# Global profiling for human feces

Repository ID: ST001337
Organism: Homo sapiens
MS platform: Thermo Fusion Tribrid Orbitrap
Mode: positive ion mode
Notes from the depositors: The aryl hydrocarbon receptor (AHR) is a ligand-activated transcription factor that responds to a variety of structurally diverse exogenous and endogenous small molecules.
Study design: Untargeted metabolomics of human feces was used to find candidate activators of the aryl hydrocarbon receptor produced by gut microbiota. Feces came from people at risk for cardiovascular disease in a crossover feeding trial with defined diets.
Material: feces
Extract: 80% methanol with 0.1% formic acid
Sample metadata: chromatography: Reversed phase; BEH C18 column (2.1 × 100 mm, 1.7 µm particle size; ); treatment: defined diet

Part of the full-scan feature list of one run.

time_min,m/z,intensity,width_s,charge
2.11,317.1709,1.5e5,9,-
2.11,284.1607,1.5e5,14,-
2.11,315.1552,1.4e5,13,-
2.11,211.0715,1.4e5,7,-
2.11,234.1239,1.4e5,7,-
2.11,308.1128,1.4e5,16,-
2.11,125.9865,1.4e5,27,-
2.11,241.1547,1.3e5,10,-
2.11,240.1343,1.3e5,14,-
2.11,123.0919,1.0e5,9,-
2.13,99.0443,2.0e6,105,-
2.13,199.1078,1.9e6,7,-
2.13,223.1442,1.6e6,6,-
2.13,230.1388,8.9e5,7,-
2.13,243.1453,6.6e5,6,-
2.13,204.1232,6.6e5,7,-
2.13,312.1443,5.4e5,13,-
2.13,294.1814,2.7e5,5,-
2.13,203.1181,2.5e5,5,-
2.13,263.0698,2.3e5,5,-
2.13,226.0712,2.3e5,21,-
2.13,314.1600,2.2e5,17,-
2.13,175.0602,1.1e5,21,-
2.15,278.1388,2.1e6,6,1
2.15,180.1021,1.3e6,7,-
2.15,265.1183,4.0e5,14,-
2.15,159.0766,3.9e5,6,-
2.15,271.1653,3.4e5,6,-
2.15,180.1385,3.1e5,6,-
2.15,248.0919,3.1e5,11,-
2.15,270.1814,2.5e5,5,-
2.15,122.0967,1.9e5,14,-
2.15,314.1712,1.2e5,5,-
2.15,303.1554,1.1e5,7,-
2.15,130.0582,1.1e5,24,-
2.17,202.1439,2.1e6,6,-
2.17,184.1082,2.0e6,5,-
2.17,373.1972,1.2e6,5,-
2.17,281.1497,8.2e5,7,-
2.17,240.0868,5.6e5,11,-
2.17,266.1388,4.4e5,28,-
2.17,316.1393,3.9e5,9,-
2.17,389.1922,3.7e5,3,-
2.17,223.0636,3.4e5,6,-
2.17,173.0809,3.4e5,15,-
2.17,248.1283,3.1e5,8,-
2.17,295.1654,2.8e5,6,-
2.17,258.1087,2.8e5,6,-
2.17,283.1654,2.3e5,13,-
2.17,294.1450,2.1e5,7,-
2.17,329.1821,2.1e5,6,-
2.17,301.1759,1.9e5,11,-
2.17,276.1232,1.8e5,72,-
2.17,290.1347,1.5e5,7,-
2.17,151.0392,1.3e5,15,-
2.17,295.1394,1.3e5,7,-
2.17,274.1399,1.3e5,8,-
2.19,88.0760,1.4e6,9,-
2.19,252.1231,9.3e5,9,-
2.19,119.0528,7.9e5,6,-
2.19,165.0582,6.4e5,5,-
2.19,302.1347,3.8e5,7,-
2.19,247.0814,2.5e5,6,-
2.19,353.1708,2.1e5,12,-
2.19,389.2033,1.6e5,22,-
2.20,151.0616,1.3e6,5,-
2.20,246.0908,5.1e5,6,-
2.20,204.0691,4.4e5,3,-
2.20,324.1291,3.0e5,5,-
2.20,181.1337,1.5e5,23,-
2.20,189.0759,1.2e5,7,-
2.22,220.1180,1.6e6,8,1
2.22,299.1603,1.5e6,7,-
2.22,202.1075,1.2e6,9,-
2.22,174.1126,8.6e5,8,-
2.22,286.1286,7.2e5,7,-
2.22,258.1449,6.5e5,6,-
2.22,275.1602,3.5e5,6,-
2.22,214.1439,3.2e5,14,-
2.22,261.0972,2.1e5,18,-
2.22,401.2032,1.7e5,8,-
2.22,184.1333,1.7e5,47,-
2.22,237.0759,1.3e5,8,-
2.24,278.0885,1.3e6,6,-
2.24,187.1442,9.9e5,7,-
2.24,249.1235,5.3e5,9,-
2.24,148.1123,4.1e5,6,-
2.24,134.0966,3.7e5,6,-
2.24,260.1493,3.6e5,5,-
2.24,281.1134,2.6e5,8,-
2.24,325.1395,2.1e5,13,-
2.24,125.0236,2.0e5,87,-
2.24,263.1027,1.8e5,30,-
2.24,278.1023,1.8e5,23,-
2.24,322.1284,1.7e5,6,-
2.24,310.1397,1.5e5,16,-
2.24,218.0812,1.5e5,7,-
2.24,268.1545,1.4e5,20,-
2.24,111.0637,1.3e5,13,-
2.26,267.1340,7.8e5,7,-
2.26,260.1969,4.2e5,5,-
2.26,240.1595,4.2e5,5,-
2.26,173.0810,2.5e5,26,-
2.26,178.2803,2.4e5,57,-
2.26,212.1338,2.3e5,10,-
2.26,255.0865,2.2e5,56,-
2.26,213.0759,2.0e5,83,-
2.26,187.1079,1.9e5,7,-
2.26,250.1439,1.7e5,5,-
2.26,288.1555,1.7e5,21,-
2.26,204.0658,1.6e5,7,-
2.26,187.0714,1.5e5,5,-
2.26,342.1660,1.5e5,14,-
2.26,231.0865,1.5e5,27,-
2.26,243.0976,1.4e5,5,-
2.26,304.1393,1.1e5,7,-
2.26,323.1238,1.0e5,7,-
2.28,272.1242,1.6e6,7,-
2.28,222.1125,9.7e5,7,-
2.28,242.1136,5.9e5,11,-
2.28,331.1864,4.7e5,6,-
2.28,228.0867,3.8e5,15,-
2.28,254.1136,3.3e5,19,-
2.28,344.1452,2.9e5,6,-
2.28,290.1024,2.7e5,7,-
2.28,157.0497,2.5e5,26,-
2.28,229.0708,2.1e5,12,-
2.28,171.1494,1.8e5,88,-
2.28,356.1704,1.2e5,6,-
2.28,268.1293,1.2e5,7,-
2.30,246.1449,1.5e6,5,-
2.30,237.0871,5.1e5,7,-
2.30,250.1074,4.8e5,9,-
2.30,287.1602,3.9e5,14,-
2.30,284.1493,3.4e5,15,-
2.30,193.0973,3.2e5,8,-
2.30,343.1864,3.0e5,8,-
2.30,218.1177,3.0e5,9,-
2.30,326.1347,2.8e5,9,-
2.30,312.1554,2.1e5,13,-
2.30,331.1500,1.8e5,9,-
2.30,210.1236,1.4e5,9,-
2.30,137.0460,1.3e5,12,-
2.30,282.0973,1.3e5,12,-
2.32,139.0756,8.0e5,9,-
2.32,222.0762,7.6e5,6,-
2.32,260.0918,6.9e5,5,-
2.32,212.1031,6.6e5,7,-
2.32,208.1333,5.8e5,7,-
2.32,379.2077,5.2e5,6,-
2.32,312.1806,4.6e5,6,-
2.32,223.1078,4.3e5,8,-
2.32,256.0816,4.0e5,8,-
2.32,196.0606,2.8e5,15,-
2.32,226.1439,1.4e5,14,-
2.34,223.1442,1.3e6,7,-
2.34,209.0922,7.9e5,7,-
2.34,195.1129,6.7e5,8,-
2.34,289.1395,4.5e5,7,-
2.34,232.1181,3.4e5,9,-
2.34,273.1810,3.4e5,5,-
2.36,215.1391,1.3e6,15,1
2.36,299.1702,9.0e5,6,-
2.36,204.1020,8.8e5,7,-
2.36,371.1815,8.0e5,5,-
2.36,253.1548,7.7e5,7,-
2.36,190.1228,7.4e5,6,-
2.36,230.1024,5.2e5,15,-
2.36,314.1236,3.8e5,7,-
2.36,201.1472,3.7e5,5,-
2.36,234.1237,2.3e5,7,-
2.36,329.1343,2.3e5,5,-
2.36,211.0714,2.2e5,5,-
2.36,307.1290,1.8e5,50,-
2.36,308.1243,1.8e5,6,-
2.36,241.0820,1.5e5,11,-
2.36,199.0602,1.4e5,44,-
2.38,197.1285,1.7e6,7,-
2.38,120.0806,1.0e6,5,-
2.38,288.1231,1.0e6,5,-
2.38,255.1453,7.5e5,6,-
2.38,327.1915,7.4e5,5,-
2.38,345.2021,5.8e5,4,-
2.38,213.0871,5.5e5,8,-
2.38,160.1334,4.8e5,8,-
2.38,243.1705,4.0e5,6,-
2.38,323.1602,2.5e5,23,-
2.38,306.0972,2.3e5,5,-
2.38,318.1661,2.1e5,20,-
2.38,329.1821,2.1e5,5,-
2.38,361.1971,1.9e5,16,-
2.38,171.1130,1.7e5,9,-
2.38,211.0602,1.6e5,24,-
2.38,170.1289,1.5e5,5,-
2.38,187.0966,1.5e5,6,-
2.38,327.1551,1.4e5,17,-
2.38,311.1238,1.2e5,13,-
2.40,136.1123,1.2e6,6,-
2.40,198.1126,7.2e5,7,-
2.40,325.1760,6.0e5,6,-
